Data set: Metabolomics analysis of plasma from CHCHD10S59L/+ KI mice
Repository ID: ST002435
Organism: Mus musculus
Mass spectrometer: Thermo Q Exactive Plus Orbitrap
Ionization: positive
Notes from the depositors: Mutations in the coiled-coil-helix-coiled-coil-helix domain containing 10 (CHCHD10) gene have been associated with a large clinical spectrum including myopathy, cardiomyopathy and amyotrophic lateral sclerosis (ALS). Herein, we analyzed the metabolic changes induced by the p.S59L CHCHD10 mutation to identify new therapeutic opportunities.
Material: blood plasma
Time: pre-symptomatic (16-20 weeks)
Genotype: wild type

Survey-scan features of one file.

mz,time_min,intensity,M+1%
273.186,1.32,5.8e5,-
251.165,1.32,5.6e5,-
229.144,1.32,5.6e5,-
540.236,1.32,5.3e5,-
147.085,1.32,4.4e5,-
215.165,1.32,4.2e5,-
315.135,1.33,1.9e6,29
390.222,1.33,1.6e6,-
222.069,1.33,1.6e6,-
359.328,1.33,1.5e6,-
266.212,1.33,1.4e6,-
690.554,1.33,1.4e6,47
348.216,1.33,1.1e6,-
280.092,1.33,1.1e6,-
451.391,1.33,9.9e5,-
238.181,1.33,9.5e5,-
309.218,1.33,9.1e5,-
223.989,1.33,8.8e5,-
381.349,1.33,8.0e5,-
236.084,1.33,7.4e5,-
278.213,1.33,7.1e5,-
241.195,1.33,6.0e5,-
207.102,1.33,5.8e5,-
353.281,1.33,5.0e5,-
235.133,1.33,4.4e5,-
150.136,1.33,4.4e5,-
177.047,1.33,9.7e5,-
266.176,1.33,9.0e5,-
207.139,1.33,8.7e5,-
280.192,1.33,6.5e5,-
221.154,1.33,6.4e5,-
264.160,1.33,6.2e5,-
199.189,1.33,6.1e5,-
245.175,1.33,5.7e5,-
224.092,1.33,5.6e5,-
197.118,1.33,5.6e5,-
556.443,1.33,5.5e5,-
252.160,1.33,5.5e5,-
465.406,1.33,4.9e5,-
306.171,1.33,4.9e5,-
509.396,1.33,4.9e5,-
292.191,1.33,4.0e5,-
208.170,1.33,1.8e6,-
139.988,1.33,1.0e6,-
224.165,1.33,8.7e5,-
489.368,1.33,8.5e5,-
275.179,1.33,7.8e5,-
311.197,1.33,6.3e5,-
298.202,1.33,5.6e5,-
295.203,1.33,5.5e5,-
115.076,1.33,4.8e5,-
249.186,1.33,4.7e5,-
149.024,1.33,4.3e5,-
225.113,1.33,4.2e5,-
440.229,1.33,3.8e5,-
201.106,1.34,1.8e6,-
305.187,1.34,1.5e6,-
230.176,1.34,1.4e6,-
240.160,1.34,8.8e5,-
340.213,1.34,7.4e5,-
194.154,1.34,7.0e5,-
237.149,1.34,6.3e5,-
201.149,1.34,6.1e5,-
205.123,1.34,5.1e5,-
110.097,1.34,4.9e5,-
221.118,1.34,4.8e5,-
130.123,1.34,4.6e5,-
320.186,1.34,3.7e5,-
499.376,1.34,1.4e6,-
222.150,1.34,1.2e6,-
433.380,1.34,1.2e6,-
453.407,1.34,8.4e5,-
301.119,1.34,8.3e5,-
325.221,1.34,7.5e5,-
298.166,1.34,7.1e5,-
223.133,1.34,7.1e5,-
318.156,1.34,7.1e5,-
280.155,1.34,6.9e5,-
136.076,1.34,5.8e5,-
493.401,1.34,4.6e5,-
146.060,1.34,4.6e5,-
184.079,1.34,4.1e5,-
495.380,1.34,3.9e5,-
183.150,1.35,1.8e6,-
214.144,1.35,1.8e6,-
321.218,1.35,9.4e5,-
230.139,1.35,7.2e5,-
223.053,1.35,5.9e5,-
166.159,1.35,5.3e5,-
166.123,1.35,5.2e5,-
301.156,1.35,5.1e5,-
190.123,1.35,5.0e5,-
524.453,1.35,4.1e5,-
128.951,1.35,3.6e5,-
208.134,1.35,2.0e6,-
467.386,1.35,1.5e6,-
482.406,1.35,1.3e6,28
185.118,1.35,1.1e6,-
179.107,1.35,1.1e6,-
379.179,1.35,9.8e5,-
268.074,1.35,9.4e5,-
187.133,1.35,9.0e5,-
483.381,1.35,8.7e5,-
256.155,1.35,8.5e5,-
461.373,1.35,8.3e5,-
238.144,1.35,7.6e5,-
277.192,1.35,6.4e5,-
74.097,1.35,6.0e5,-
366.227,1.35,5.2e5,-
240.079,1.35,5.1e5,-
304.192,1.35,4.3e5,-
181.026,1.36,2.1e6,-
193.123,1.36,1.9e6,-
344.244,1.36,1.5e6,-
203.128,1.36,1.5e6,-
180.139,1.36,1.1e6,-
250.142,1.36,9.3e5,-
423.359,1.36,7.2e5,-
271.202,1.36,4.7e5,-
475.352,1.36,3.0e5,-
168.139,1.36,2.0e6,-
586.379,1.36,1.9e6,42
435.359,1.36,1.1e6,-
199.133,1.36,1.1e6,-
220.131,1.36,1.0e6,-
258.171,1.36,6.9e5,-
281.187,1.36,5.6e5,-
122.105,1.36,4.3e5,-
465.370,1.37,2.0e6,31
191.107,1.37,2.0e6,-
481.365,1.37,1.3e6,-
496.422,1.37,1.3e6,-
169.134,1.37,9.9e5,-
242.139,1.37,7.5e5,-
455.386,1.37,7.1e5,-
447.359,1.37,7.0e5,-
217.192,1.37,6.2e5,-
262.145,1.37,5.1e5,-
167.107,1.37,1.8e6,-
224.186,1.37,1.8e6,-
151.097,1.37,1.4e6,-
212.092,1.37,1.2e6,-
80.050,1.37,9.6e5,-
72.045,1.37,7.0e5,-
572.362,1.37,6.7e5,-
133.086,1.37,5.9e5,-
85.066,1.37,1.5e6,-
65.039,1.37,8.8e5,-
113.060,1.37,5.3e5,-
453.370,1.38,1.9e6,43
71.050,1.38,1.7e6,-
79.055,1.38,1.6e6,-
330.247,1.38,1.4e6,-
776.071,1.38,1.1e6,-
558.347,1.38,1.1e6,49
540.448,1.38,1.0e6,-
126.100,1.38,9.1e5,-
451.354,1.38,9.1e5,-
557.414,1.38,8.6e5,-
754.560,1.38,6.8e5,-
87.045,1.38,4.5e5,-
556.444,1.38,1.9e6,33
395.328,1.38,1.5e6,-
659.986,1.38,1.4e6,-
769.062,1.38,1.3e6,-
595.773,1.38,1.0e6,-
673.500,1.38,1.0e6,-
804.588,1.38,1.0e6,-
644.476,1.38,9.9e5,60
605.777,1.38,9.2e5,-
546.310,1.38,9.0e5,-
600.780,1.38,8.6e5,-
644.980,1.38,8.4e5,-
562.085,1.38,8.0e5,-
439.354,1.38,7.5e5,-
361.140,1.38,5.8e5,-
299.270,1.38,4.6e5,-
695.514,1.39,2.0e6,69
546.402,1.39,1.9e6,37
747.049,1.39,1.3e6,62
739.539,1.39,1.3e6,98
212.129,1.39,1.3e6,-
637.972,1.39,1.3e6,-
463.355,1.39,9.8e5,-
322.239,1.39,9.8e5,-
630.964,1.39,9.8e5,-
576.427,1.39,9.4e5,83
827.104,1.39,9.1e5,61
634.454,1.39,8.6e5,59
411.286,1.39,8.1e5,-
224.128,1.39,8.0e5,-
479.349,1.39,6.4e5,-
171.116,1.39,6.2e5,-
634.803,1.39,6.1e5,-
349.248,1.39,5.8e5,-
189.128,1.39,5.5e5,-
552.407,1.39,4.6e5,148
159.102,1.39,1.9e6,-
379.297,1.39,1.8e6,-
307.239,1.39,1.8e6,-
